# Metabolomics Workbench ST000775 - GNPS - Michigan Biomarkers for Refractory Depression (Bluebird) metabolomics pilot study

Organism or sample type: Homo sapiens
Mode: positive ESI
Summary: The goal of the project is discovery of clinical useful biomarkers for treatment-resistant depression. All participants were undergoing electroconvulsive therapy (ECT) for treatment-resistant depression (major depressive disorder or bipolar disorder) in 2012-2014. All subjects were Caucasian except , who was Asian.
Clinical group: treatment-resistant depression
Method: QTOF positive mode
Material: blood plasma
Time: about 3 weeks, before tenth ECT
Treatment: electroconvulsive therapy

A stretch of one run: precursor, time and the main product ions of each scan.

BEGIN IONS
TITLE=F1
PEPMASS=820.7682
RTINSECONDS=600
818.0955 8
803.7053 44
785.6870 13
605.5413 6
604.5400 3
603.5265 45
602.5225 28
601.5186 5
577.5095 36
576.5063 27
575.4965 75
574.4919 52
573.4870 13
551.4927 12
550.4907 9
549.4797 49
548.4764 44
547.4660 73
546.4609 53
545.4568 15
525.4798 36
524.4773 34
523.4651 100
522.4607 88
521.4517 64
520.4437 37
519.4387 14
263.2381 4
END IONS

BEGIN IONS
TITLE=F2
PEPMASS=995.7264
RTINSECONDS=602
992.4926 3
978.7538 11
935.7289 2
926.7354 4
926.6904 2
875.7025 17
850.6684 3
849.7006 3
698.5178 3
696.5099 8
695.4948 2
673.5146 2
650.5225 53
649.5183 30
648.5035 11
647.4957 6
622.4720 3
339.2918 3
195.0369 100
116.9676 6
END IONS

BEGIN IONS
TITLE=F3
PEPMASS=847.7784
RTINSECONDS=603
845.0229 7
830.7224 94
829.7177 4
812.7082 11
604.5272 7
603.5251 9
602.5153 62
601.5107 62
600.5087 24
599.4987 4
578.5107 10
577.5083 11
576.4983 48
575.4935 48
574.4854 57
573.4800 40
572.4730 17
552.4971 37
551.4940 55
550.4841 100
549.4796 96
548.4735 68
547.4653 34
546.4612 13
263.2340 5
262.2264 5
261.2238 4
59.0630 5
END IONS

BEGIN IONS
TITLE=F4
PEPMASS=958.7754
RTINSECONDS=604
958.7808 62
941.7565 3
900.7114 4
876.7128 100
875.7065 3
685.5134 1
625.5242 3
613.5048 1
611.4935 1
599.4949 1
END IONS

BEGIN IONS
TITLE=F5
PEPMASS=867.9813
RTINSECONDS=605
863.7296 17
851.7056 12
850.7560 24
611.8855 53
611.8580 18
608.5467 12
606.5499 12
595.5196 12
595.4733 37
594.5192 26
593.5306 22
583.4615 14
580.8192 11
580.5334 54
579.5534 21
579.5271 81
578.5247 27
571.4763 11
566.5282 22
565.8046 48
564.8263 14
564.7918 46
563.8153 42
563.7936 33
562.8032 25
552.5001 17
551.4871 19
523.4769 100
END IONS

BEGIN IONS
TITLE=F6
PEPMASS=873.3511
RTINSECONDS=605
870.9551 3
856.7401 53
855.7367 45
838.7288 7
837.7255 6
604.5287 3
603.5255 7
602.5136 23
601.5103 43
600.5032 49
599.4957 60
598.4916 34
597.4930 7
578.5115 27
577.5100 66
576.5043 84
575.4971 100
574.4903 68
573.4838 33
572.4750 12
571.4682 4
339.2852 3
338.2808 2
337.2713 2
264.2416 3
263.2364 4
262.2261 5
261.2213 4
END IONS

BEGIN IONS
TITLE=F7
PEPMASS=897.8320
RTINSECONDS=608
894.8906 8
880.7424 100
862.7350 17
626.5220 10
625.5192 4
624.5074 13
623.5027 6
604.5372 8
603.5347 4
602.5203 74
601.5182 53
600.5035 91
599.5013 68
598.4899 71
597.4866 46
576.5063 13
575.5037 8
574.4905 7
573.4866 4
550.4908 4
340.2930 4
339.2898 6
338.2775 4
337.2742 6
263.2376 5
262.2252 4
261.2217 9
243.2114 4
END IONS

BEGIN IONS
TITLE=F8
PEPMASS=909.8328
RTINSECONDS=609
906.8486 9
901.7256 27
892.7416 100
891.8398 17
874.7352 9
827.7009 35
650.5147 16
638.5229 8
636.5057 59
635.5041 19
624.4989 13
623.5040 10
622.4907 9
612.5054 60
611.4979 24
610.4866 16
590.5191 31
589.5120 18
588.5071 37
587.5001 17
576.5075 94
575.5019 57
564.5081 19
563.5046 12
562.4922 19
561.4758 8
337.2741 8
313.2715 8
END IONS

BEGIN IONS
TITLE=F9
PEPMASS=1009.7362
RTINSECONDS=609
951.7617 17
951.7272 29
927.7294 100
927.6724 2
926.7203 5
902.7264 2
889.7217 6
875.7047 6
863.7226 15
851.7731 2
851.7143 55
851.6589 5
847.7548 4
826.7073 3
825.6866 11
815.7318 2
815.7065 5
815.6773 7
663.4982 3
647.4938 5
625.5250 2
447.3739 2
431.3717 1
429.4012 1
373.2023 3
207.1387 2
195.0369 51
116.9698 5
END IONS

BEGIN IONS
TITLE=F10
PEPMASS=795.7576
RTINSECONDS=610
793.1726 3
778.7067 4
606.5554 5
605.5485 2
580.5357 1
578.5217 59
577.5183 23
552.5046 12
551.5001 6
550.4907 85
549.4869 39
524.4752 40
523.4725 21
522.4600 100
521.4565 53
496.4448 86
495.4406 53
494.4290 7
493.4225 4
313.2777 1
265.2541 2
239.2376 2
211.2068 2
183.1738 1
END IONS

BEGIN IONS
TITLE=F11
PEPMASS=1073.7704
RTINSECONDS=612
1073.7748 84
1070.3928 1
879.7262 11
879.6891 1
878.7220 1
851.7170 1
195.0365 100
116.9692 5
END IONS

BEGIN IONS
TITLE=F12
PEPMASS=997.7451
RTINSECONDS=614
997.7304 70
980.7722 8
980.7466 7
938.7566 11
937.7723 11
937.7286 10
937.6959 5
929.7247 3
892.8569 3
877.7683 7
877.7329 24
877.7016 15
839.7019 4
698.5175 5
652.5760 5
652.5263 23
651.5399 19
650.5286 15
649.5098 4
625.5132 3
601.5068 11
599.5024 6
576.5016 4
575.4998 9
195.0353 100
168.9878 4
143.1215 5
116.9683 4
END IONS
